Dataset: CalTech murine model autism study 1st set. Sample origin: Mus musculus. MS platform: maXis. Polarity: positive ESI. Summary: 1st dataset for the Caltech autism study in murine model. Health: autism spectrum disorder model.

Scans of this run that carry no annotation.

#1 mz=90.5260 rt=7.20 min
peak,ProductMz,Intensity
1,79.0183,818
2,87.0033,1006
3,87.5025,881
4,88.0241,10000
5,90.5276,944

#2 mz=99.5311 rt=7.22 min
peak,ProductMz,Intensity
1,77.9992,2285
2,87.0049,10000
3,88.0016,2500
4,88.0222,2357
5,96.0119,6143

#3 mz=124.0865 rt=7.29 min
peak,ProductMz,Intensity
1,84.0588,417
2,89.0196,729
3,96.0570,651
4,97.0295,729
5,98.0267,729
6,100.0329,1354
7,109.0304,651
8,113.9641,729
9,124.0885,10000

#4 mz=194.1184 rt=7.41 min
peak,ProductMz,Intensity
1,80.9477,643
2,113.9398,569
3,116.9648,396
4,135.0415,1683
5,137.1285,421
6,150.8809,470
7,152.0821,297
8,155.9707,619
9,167.0254,421
10,179.9989,817
11,192.0533,446
12,194.1185,10000

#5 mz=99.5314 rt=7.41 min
peak,ProductMz,Intensity
1,88.0095,5918
2,88.0226,10000
3,96.0094,8164

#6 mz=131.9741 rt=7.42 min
peak,ProductMz,Intensity
1,88.0065,3333
2,92.9023,1904
3,97.0082,10000
4,98.0164,9883
5,99.0205,3096
6,106.0261,2739
7,110.0205,2739
8,111.0229,7979
9,112.0179,3215
10,112.0331,5117
11,118.9112,1786

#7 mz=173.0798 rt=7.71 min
peak,ProductMz,Intensity
1,130.0580,2377
2,130.9358,1089
3,131.0188,1089
4,132.8880,1387
5,149.9396,842
6,150.0139,1188
7,154.9454,1039
8,167.9529,842
9,173.0777,10000

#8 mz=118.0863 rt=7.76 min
peak,ProductMz,Intensity
1,89.9061,1047
2,118.0843,10000

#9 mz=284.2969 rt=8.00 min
peak,ProductMz,Intensity
1,80.9505,1073
2,82.9433,773
3,84.0921,901
4,85.1023,1459
5,88.0469,1459
6,121.1057,1030
7,171.1384,1030
8,185.9842,987
9,198.8738,1073
10,220.9485,773
11,242.2654,901
12,242.9748,1202
13,267.1291,1503
14,284.2960,10000

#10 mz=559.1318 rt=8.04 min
peak,ProductMz,Intensity
1,104.0049,630
2,132.9871,492
3,184.8873,689
4,196.8607,512
5,198.8673,512
6,223.0645,787
7,247.0892,630
8,318.2113,768
9,448.0457,768
10,453.2541,709
11,456.1358,532
12,485.7938,591
13,552.3651,512
14,559.1343,10000

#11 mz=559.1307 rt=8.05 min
peak,ProductMz,Intensity
1,82.9481,688
2,135.0060,789
3,206.8307,607
4,285.0132,526
5,297.0801,668
6,350.9722,587
7,360.8896,688
8,366.9865,547
9,370.8412,587
10,371.1022,506
11,378.1155,648
12,512.7059,506
13,541.5986,749
14,559.1279,10000

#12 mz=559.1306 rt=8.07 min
peak,ProductMz,Intensity
1,220.0211,735
2,224.0634,735
3,242.9121,706
4,299.0599,1235
5,355.0652,647
6,356.9027,765
7,376.8875,706
8,384.3276,735
9,428.7128,853
10,495.7093,735
11,525.7100,823
12,533.9908,676
13,553.1385,735
14,559.1388,10000

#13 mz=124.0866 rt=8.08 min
peak,ProductMz,Intensity
1,79.0180,823
2,124.0867,10000

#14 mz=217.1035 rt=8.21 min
peak,ProductMz,Intensity
1,80.9466,560
2,104.9691,733
3,153.9364,603
4,169.9440,517
5,174.9551,690
6,192.9646,453
7,194.9788,496
8,196.9875,690
9,217.1040,10000

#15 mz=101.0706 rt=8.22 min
peak,ProductMz,Intensity
1,85.9654,562
2,88.0225,2445
3,97.0306,2177
4,98.0059,905
5,101.0728,10000

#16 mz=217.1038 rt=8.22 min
peak,ProductMz,Intensity
1,80.9448,602
2,90.9747,542
3,92.9052,1144
4,133.9237,663
5,134.8891,663
6,151.9410,783
7,174.9586,572
8,176.9727,512
9,177.0133,723
10,194.9865,693
11,211.0669,723
12,212.9963,512
13,213.1657,903
14,217.1052,10000

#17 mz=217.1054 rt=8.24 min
peak,ProductMz,Intensity
1,80.9475,3279
2,133.9290,1700
3,169.9476,810
4,170.9078,729
5,174.9057,526
6,188.1099,850
7,194.9891,1700
8,217.1049,10000

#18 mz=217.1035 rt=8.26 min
peak,ProductMz,Intensity
1,80.9465,547
2,90.9766,1606
3,98.9169,949
4,133.9296,803
5,140.0719,985
6,158.9946,912
7,176.9531,730
8,194.0765,949
9,217.1063,10000

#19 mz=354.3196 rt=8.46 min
peak,ProductMz,Intensity
1,101.0356,1085
2,117.0705,1047
3,149.0959,1085
4,190.9938,1124
5,239.2260,1008
6,270.8578,1124
7,271.0956,1318
8,318.9500,1279
9,331.2484,1744
10,331.3008,10000
11,332.3073,1938
12,349.3146,1240
13,350.3086,1008
14,354.3228,8140

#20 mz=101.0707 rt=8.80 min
peak,ProductMz,Intensity
1,76.9338,522
2,97.0280,989
3,98.0084,2369
4,101.0722,10000

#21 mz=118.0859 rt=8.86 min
peak,ProductMz,Intensity
1,78.9836,389
2,118.0853,10000

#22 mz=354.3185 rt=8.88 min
peak,ProductMz,Intensity
1,75.0277,620
2,80.9452,682
3,94.9996,537
4,97.1062,764
5,173.1191,579
6,186.9559,537
7,238.9301,579
8,290.7991,558
9,310.0948,620
10,316.0907,764
11,331.3012,6113
12,332.3057,1818
13,349.3129,930
14,354.3188,10000

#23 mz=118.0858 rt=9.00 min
peak,ProductMz,Intensity
1,116.9746,3169
2,117.0068,270
3,117.9579,1400
4,118.0088,369
5,118.0870,10000

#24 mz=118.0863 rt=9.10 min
peak,ProductMz,Intensity
1,112.9551,461
2,118.0864,10000

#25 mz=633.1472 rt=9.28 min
peak,ProductMz,Intensity
1,223.0610,1000
2,314.7926,892
3,356.0581,703
4,357.0718,1081
5,361.0388,703
6,375.0923,1027
7,394.7764,676
8,404.7419,757
9,426.8475,703
10,431.9161,784
11,494.6027,703
12,546.8858,649
13,631.4592,649
14,633.1509,10000

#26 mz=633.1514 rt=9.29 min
peak,ProductMz,Intensity
1,128.0838,397
2,173.0173,489
3,216.9178,443
4,223.0646,489
5,299.0684,519
6,371.1064,977
7,372.1030,489
8,373.0999,534
9,383.7663,534
10,398.7373,428
11,596.5966,443
12,615.7502,519
13,631.4185,687
14,633.1496,10000

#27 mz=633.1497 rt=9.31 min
peak,ProductMz,Intensity
1,80.9500,537
2,82.9434,672
3,184.8915,499
4,225.0422,1036
5,299.0656,806
6,342.7888,595
7,357.0664,537
8,370.1098,537
9,371.1079,825
10,373.1017,979
11,374.0939,652
12,435.2252,634
13,584.6983,537
14,633.1515,10000

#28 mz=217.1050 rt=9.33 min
peak,ProductMz,Intensity
1,80.9445,458
2,90.9776,2250
3,133.9304,1000
4,135.1090,1000
5,174.9763,792
6,176.9443,750
7,189.1146,1125
8,194.9619,875
9,200.8470,1250
10,217.1053,10000

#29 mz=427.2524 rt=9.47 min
peak,ProductMz,Intensity
1,164.9854,1295
2,197.0127,3884
3,198.9896,4246
4,211.0066,1655
5,214.9920,1619
6,228.9982,2266
7,285.8235,1187
8,332.8371,1331
9,357.8826,1151
10,364.7856,1259
11,414.0256,1619
12,425.2876,1151
13,425.3586,2446
14,427.2532,10000

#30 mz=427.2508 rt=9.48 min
peak,ProductMz,Intensity
1,140.0049,652
2,151.0327,727
3,164.9851,927
4,194.9970,1504
5,196.9757,827
6,197.0056,1680
7,198.9892,977
8,229.0048,1578
9,229.9898,752
10,230.9940,927
11,282.0693,752
12,363.7980,827
13,381.8060,777
14,427.2543,10000

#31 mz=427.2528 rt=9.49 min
peak,ProductMz,Intensity
1,127.0740,713
2,131.0484,524
3,153.0077,587
4,156.0456,797
5,184.9635,629
6,194.9969,818
7,196.9758,1006
8,197.0151,818
9,210.9874,608
10,213.0084,1069
11,215.9916,734
12,247.0146,650
13,283.0684,545
14,427.2502,10000

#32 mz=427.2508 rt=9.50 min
peak,ProductMz,Intensity
1,117.0842,1045
2,180.9883,1455
3,194.9960,2537
4,202.9658,970
5,210.9868,1082
6,213.0083,1306
7,228.9693,933
8,228.9994,2837
9,281.0689,1567
10,302.9281,970
11,376.7512,895
12,411.0750,1082
13,425.2921,1493
14,427.2472,10000

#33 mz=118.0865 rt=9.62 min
peak,ProductMz,Intensity
1,94.9435,1711
2,118.0877,10000

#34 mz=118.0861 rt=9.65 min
peak,ProductMz,Intensity
1,85.0353,911
2,118.0862,10000

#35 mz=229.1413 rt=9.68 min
peak,ProductMz,Intensity
1,81.0711,1069
2,108.0340,878
3,129.9677,573
4,146.0659,573
5,153.1424,725
6,162.9118,954
7,186.9839,1183
8,206.9854,840
9,212.1170,725
10,229.1418,10000

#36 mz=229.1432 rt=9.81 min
peak,ProductMz,Intensity
1,83.0843,1050
2,115.9642,1093
3,124.0894,1428
4,128.0731,924
5,141.9837,1135
6,166.1178,798
7,176.1099,1344
8,186.9972,1722
9,188.1142,546
10,190.9021,966
11,205.0159,630
12,229.1405,10000

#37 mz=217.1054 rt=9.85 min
peak,ProductMz,Intensity
1,80.9525,1143
2,142.1242,444
3,153.9378,476
4,157.0223,635
5,200.1189,571
6,217.1065,10000

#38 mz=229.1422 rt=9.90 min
peak,ProductMz,Intensity
1,90.9798,787
2,104.9537,524
3,114.9468,974
4,115.9622,936
5,133.0859,1311
6,163.9407,1236
7,181.9496,936
8,186.9227,749
9,186.9808,1273
10,188.9815,749
11,212.1252,674
12,229.1416,10000

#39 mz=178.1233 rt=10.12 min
peak,ProductMz,Intensity
1,163.9383,948
2,178.1252,10000

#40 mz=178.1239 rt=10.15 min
peak,ProductMz,Intensity
1,74.9311,464
2,91.0557,557
3,94.9012,557
4,119.0490,348
5,137.0928,1114
6,137.9186,464
7,142.0907,464
8,153.9359,348
9,161.0354,441
10,178.1200,10000

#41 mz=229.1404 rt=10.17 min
peak,ProductMz,Intensity
1,80.9477,311
2,101.0721,302
3,108.0466,395
4,119.9751,319
5,142.9904,437
6,145.9528,344
7,163.9670,881
8,165.9573,336
9,181.9805,1184
10,182.1705,344
11,184.8900,923
12,186.9823,974
13,190.0494,294
14,229.1405,10000

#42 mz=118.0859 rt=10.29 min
peak,ProductMz,Intensity
1,76.9317,591
2,100.0734,454
3,116.0049,728
4,118.0835,10000

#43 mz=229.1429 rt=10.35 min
peak,ProductMz,Intensity
1,116.9522,1046
2,156.9920,1674
3,182.8896,963
4,184.8873,670
5,200.9129,544
6,204.9744,670
7,229.1442,10000

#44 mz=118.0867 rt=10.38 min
peak,ProductMz,Intensity
1,82.7822,493
2,118.0858,10000

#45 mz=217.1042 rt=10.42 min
peak,ProductMz,Intensity
1,80.9321,609
2,80.9479,645
3,82.9458,753
4,133.9292,681
5,153.9335,1039
6,169.9491,932
7,174.9595,681
8,215.1157,825
9,217.1043,10000

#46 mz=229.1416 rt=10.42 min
peak,ProductMz,Intensity
1,101.0226,883
2,118.9700,1302
3,145.9534,1093
4,163.9519,798
5,181.9593,883
6,181.9826,1302
7,188.9842,756
8,189.1066,1344
9,190.0871,756
10,213.1109,714
11,229.1416,10000

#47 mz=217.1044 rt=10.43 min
peak,ProductMz,Intensity
1,117.9682,1093
2,151.9424,420
3,153.9344,476
4,174.9574,448
5,175.9499,1316
6,217.1036,10000

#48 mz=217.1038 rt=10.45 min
peak,ProductMz,Intensity
1,80.9472,2318
2,133.8868,831
3,135.9275,900
4,145.0734,381
5,152.9449,727
6,153.9442,1003
7,168.9939,831
8,174.0711,623
9,174.9568,692
10,176.0832,969
11,217.1048,10000

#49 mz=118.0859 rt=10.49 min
peak,ProductMz,Intensity
1,97.0159,570
2,118.0865,10000

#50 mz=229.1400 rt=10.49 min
peak,ProductMz,Intensity
1,108.0371,677
2,149.0884,759
3,163.9586,461
4,184.8908,732
5,190.1071,786
6,201.9802,569
7,206.0000,596
8,229.1389,10000

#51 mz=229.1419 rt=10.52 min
peak,ProductMz,Intensity
1,95.0866,1179
2,112.0515,892
3,116.9722,1242
4,146.0972,796
5,168.0380,701
6,171.0963,955
7,184.8803,1146
8,205.9740,573
9,229.1403,10000

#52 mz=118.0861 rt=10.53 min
peak,ProductMz,Intensity
1,108.9619,517
2,118.0863,10000

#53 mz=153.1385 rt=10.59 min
peak,ProductMz,Intensity
1,111.9284,563
2,136.0877,1126
3,137.0971,1192
4,153.1399,10000

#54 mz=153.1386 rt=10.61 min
peak,ProductMz,Intensity
1,120.0302,761
2,153.1381,10000

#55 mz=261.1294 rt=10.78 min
peak,ProductMz,Intensity
1,80.9474,2322
2,134.9811,1011
3,164.0782,637
4,171.0600,637
5,184.8906,1985
6,194.0059,936
7,210.8853,899
8,261.1304,10000

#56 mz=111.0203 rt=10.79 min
peak,ProductMz,Intensity
1,88.0053,1584
2,89.0005,1039
3,93.1287,1633
4,97.0104,9653
5,98.0079,2426
6,99.0143,1683
7,99.9511,2129
8,100.0121,5249
9,100.0517,2673
10,106.0151,10000
11,107.0129,2377
12,108.0143,1486
13,109.0198,4158
14,111.0219,1832

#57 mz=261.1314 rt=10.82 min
peak,ProductMz,Intensity
1,124.0525,1000
2,135.0023,1150
3,184.8905,1200
4,185.8881,1100
5,219.1458,1000
6,220.9255,1200
7,228.0542,1100
8,230.1575,1300
9,242.8880,550
10,256.8947,1050
11,261.1300,10000

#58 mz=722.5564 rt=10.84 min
peak,ProductMz,Intensity
1,184.0753,1918
2,185.0906,676
3,196.8670,503
4,222.9388,566
5,382.7625,503
6,384.7408,582
7,446.7138,487
8,504.6903,550
9,658.5798,503
10,676.7000,645
11,719.5738,629
12,720.5016,519
13,720.5782,1053
14,722.5567,10000

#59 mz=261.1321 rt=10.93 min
peak,ProductMz,Intensity
1,80.9482,2206
2,90.9745,765
3,131.9725,676
4,146.9125,353
5,184.8885,618
6,201.1001,1265
7,220.1245,529
8,220.8783,735
9,233.8835,500
10,242.0900,1088
11,245.1495,1000
12,259.1299,588
13,261.1336,10000

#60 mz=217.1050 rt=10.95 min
peak,ProductMz,Intensity
1,80.9476,1763
2,90.9766,1864
3,135.9277,1763
4,138.0102,814
5,148.9420,1085
6,162.1232,1017
7,177.0921,644
8,199.0880,576
9,200.0886,542
10,217.1069,10000

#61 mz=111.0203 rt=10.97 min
peak,ProductMz,Intensity
1,78.9993,2196
2,88.0044,7476
3,97.0097,9160
4,98.0068,1449
5,100.0110,4065
6,101.0081,1075
7,106.0145,10000
8,108.9434,654
9,109.0180,3784
10,111.0178,2664

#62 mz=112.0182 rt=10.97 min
peak,ProductMz,Intensity
1,78.9986,1287
2,88.0055,1743
3,89.0029,2739
4,96.9904,1453
5,97.0102,10000
6,98.0045,1121
7,98.9964,1453
8,100.0121,3694
9,101.0125,1079
10,106.0161,6226
11,107.0095,1370
12,109.0067,1453
13,109.0214,2200
14,110.0143,2241

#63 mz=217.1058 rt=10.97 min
peak,ProductMz,Intensity
1,134.0730,1032
2,141.0072,581
3,148.9395,806
4,151.9404,2290
5,175.1361,1032
6,189.1297,581
7,217.1048,10000

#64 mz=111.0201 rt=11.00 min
peak,ProductMz,Intensity
1,78.0165,936
2,78.9978,1576
3,88.0051,4680
4,89.0005,1626
5,97.0098,8623
6,98.0075,1281
7,99.9400,936
8,100.0135,10000
9,106.0158,8818
10,108.9631,2413
11,109.0204,5469
12,111.0168,1428

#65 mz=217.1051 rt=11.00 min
peak,ProductMz,Intensity
1,74.9303,767
2,82.9466,620
3,90.0162,730
4,90.9692,693
5,133.9307,2664
6,135.9247,1022
7,176.9472,767
8,179.0767,1022
9,189.7790,767
10,192.9474,584
11,202.0591,620
12,217.1029,10000

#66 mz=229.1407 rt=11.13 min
peak,ProductMz,Intensity
1,119.9640,423
2,162.9076,460
3,163.9669,386
4,165.9652,515
5,181.9687,515
6,184.8755,680
7,187.9894,423
8,189.1151,441
9,200.9746,625
10,204.9921,478
11,208.9169,735
12,210.1375,423
13,227.1892,625
14,229.1415,10000

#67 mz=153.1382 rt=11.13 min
peak,ProductMz,Intensity
1,94.0670,724
2,125.0695,658
3,134.0690,1151
4,153.1398,10000

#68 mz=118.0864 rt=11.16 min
peak,ProductMz,Intensity
1,97.9488,452
2,118.0856,10000

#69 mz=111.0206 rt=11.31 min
peak,ProductMz,Intensity
1,88.0023,3359
2,91.1120,1581
3,97.0090,10000
4,97.9960,1344
5,99.0101,1067
6,106.0141,5493
7,109.0178,1383
8,111.0200,1226

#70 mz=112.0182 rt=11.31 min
peak,ProductMz,Intensity
1,88.0054,5107
2,89.0550,1108
3,97.0098,10000
4,97.0810,289
5,98.0099,1205
6,99.8514,747
7,100.0132,3613
8,100.0662,723
9,101.0094,626
10,106.0143,3423
11,107.0109,1301
12,108.0176,699
13,109.0204,3542
14,109.9982,771

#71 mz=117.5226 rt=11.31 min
peak,ProductMz,Intensity
1,115.9571,10000

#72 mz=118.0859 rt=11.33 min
peak,ProductMz,Intensity
1,86.0567,988
2,94.9491,699
3,103.0658,1029
4,118.0878,10000

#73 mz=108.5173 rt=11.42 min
peak,ProductMz,Intensity
1,91.9624,6575
2,97.0103,7999
3,98.0124,10000
4,98.9530,6001

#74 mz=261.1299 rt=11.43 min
peak,ProductMz,Intensity
1,80.9470,1155
2,199.0628,800
3,212.0393,1600
4,214.1131,1511
5,221.8647,800
6,228.8984,1289
7,236.9044,889
8,244.0488,1511
9,244.1093,578
10,245.1517,1067
11,261.1319,10000

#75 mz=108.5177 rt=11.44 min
peak,ProductMz,Intensity
1,98.0122,4514
2,108.5195,10000

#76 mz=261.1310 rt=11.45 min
peak,ProductMz,Intensity
1,90.9763,862
2,122.0799,767
3,126.1056,927
4,149.0953,831
5,173.0936,862
6,189.0957,1022
7,205.9882,991
8,211.0961,1182
9,212.0230,831
10,220.8689,1693
11,237.9972,735
12,245.0705,671
13,251.8740,767
14,261.1307,10000

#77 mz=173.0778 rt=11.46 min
peak,ProductMz,Intensity
1,130.0620,1725
2,160.0870,1162
3,173.0780,10000

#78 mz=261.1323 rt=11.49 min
peak,ProductMz,Intensity
1,80.9447,799
2,161.0506,592
3,164.0357,917
4,175.9996,592
5,184.8916,533
6,210.8773,355
7,225.1170,562
8,226.1352,828
9,245.2269,947
10,261.1293,10000

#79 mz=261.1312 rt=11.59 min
peak,ProductMz,Intensity
1,80.9477,977
2,134.9890,1006
3,135.0661,710
4,178.1130,1301
5,184.8895,621
6,210.8948,1183
7,220.8622,562
8,240.0089,828
9,261.1331,10000

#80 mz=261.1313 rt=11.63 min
peak,ProductMz,Intensity
1,80.9506,1356
2,132.9820,892
3,133.0924,698
4,155.0512,892
5,170.9949,1473
6,220.8563,853
7,261.1296,10000

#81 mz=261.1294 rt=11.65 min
peak,ProductMz,Intensity
1,80.9482,1423
2,90.9723,2039
3,131.0848,583
4,148.9991,679
5,150.1003,971
6,164.0830,777
7,218.1667,842
8,233.9066,550
9,238.8885,518
10,243.8961,679
11,261.1304,10000

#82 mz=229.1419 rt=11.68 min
peak,ProductMz,Intensity
1,108.0458,213
2,116.9546,319
3,119.9767,518
4,129.9696,305
5,163.9657,266
6,181.9719,598
7,184.8919,611
8,186.9817,372
9,188.9090,279
10,189.1143,956
11,190.1154,226
12,202.9063,266
13,229.1431,10000

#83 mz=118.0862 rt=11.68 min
peak,ProductMz,Intensity
1,114.9616,1115
2,118.0853,10000

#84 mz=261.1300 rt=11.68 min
peak,ProductMz,Intensity
1,80.9503,638
2,90.9741,718
3,125.0292,452
4,184.8915,425
5,220.1722,692
6,244.0623,425
7,256.8824,319
8,261.1313,10000

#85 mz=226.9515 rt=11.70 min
peak,ProductMz,Intensity
1,90.9770,10000
2,116.9764,808
3,117.9780,1168
4,125.0327,1227
5,126.0356,778
6,158.9644,3503
7,161.9696,1886
8,163.9659,1677
9,179.9727,1227
10,184.9856,1976
11,188.1295,839
12,202.9909,1138
13,208.9602,1257
14,226.9508,1616

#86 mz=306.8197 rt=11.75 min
peak,ProductMz,Intensity
1,80.9300,1250
2,80.9452,1729
3,82.9435,1030
4,98.9585,1213
5,107.9546,992
6,138.9068,3052
7,153.0073,1066
8,168.0361,1030
9,190.0525,1471
10,213.2413,1802
11,291.1093,1030
12,305.1579,10000
13,305.2005,1948
14,305.3045,1765

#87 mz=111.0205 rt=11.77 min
peak,ProductMz,Intensity
1,78.9995,928
2,82.9363,619
3,88.0040,3711
4,97.0087,10000
5,98.0087,2783
6,100.0117,2200
7,106.0167,4365
8,106.8959,481
9,106.9511,687
10,107.0091,1100
11,109.0186,4639

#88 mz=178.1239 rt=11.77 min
peak,ProductMz,Intensity
1,110.0374,555
2,119.0527,1296
3,133.0773,662
4,135.9369,1270
5,138.9095,741
6,153.9354,370
7,178.1238,10000

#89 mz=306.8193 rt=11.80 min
peak,ProductMz,Intensity
1,80.9466,7666
2,98.9209,1083
3,104.0097,1083
4,132.9442,1166
5,138.9067,5376
6,140.0632,1125
7,140.8984,958
8,191.9020,1042
9,212.2141,1083
10,220.1420,1083
11,266.7927,1333
12,305.1184,2417
13,305.1557,10000
14,305.3072,2500

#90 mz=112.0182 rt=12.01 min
peak,ProductMz,Intensity
1,79.0904,1295
2,79.9984,1439
3,88.0043,5791
4,88.9998,2051
5,96.9810,756
6,97.0099,10000
7,98.0083,2913
8,100.0150,4353
9,106.0165,3669
10,107.0123,4028
11,108.0170,1295
12,109.0176,3633
13,110.0024,1403

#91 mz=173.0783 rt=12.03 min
peak,ProductMz,Intensity
1,130.0609,3289
2,157.0780,719
3,173.0792,10000
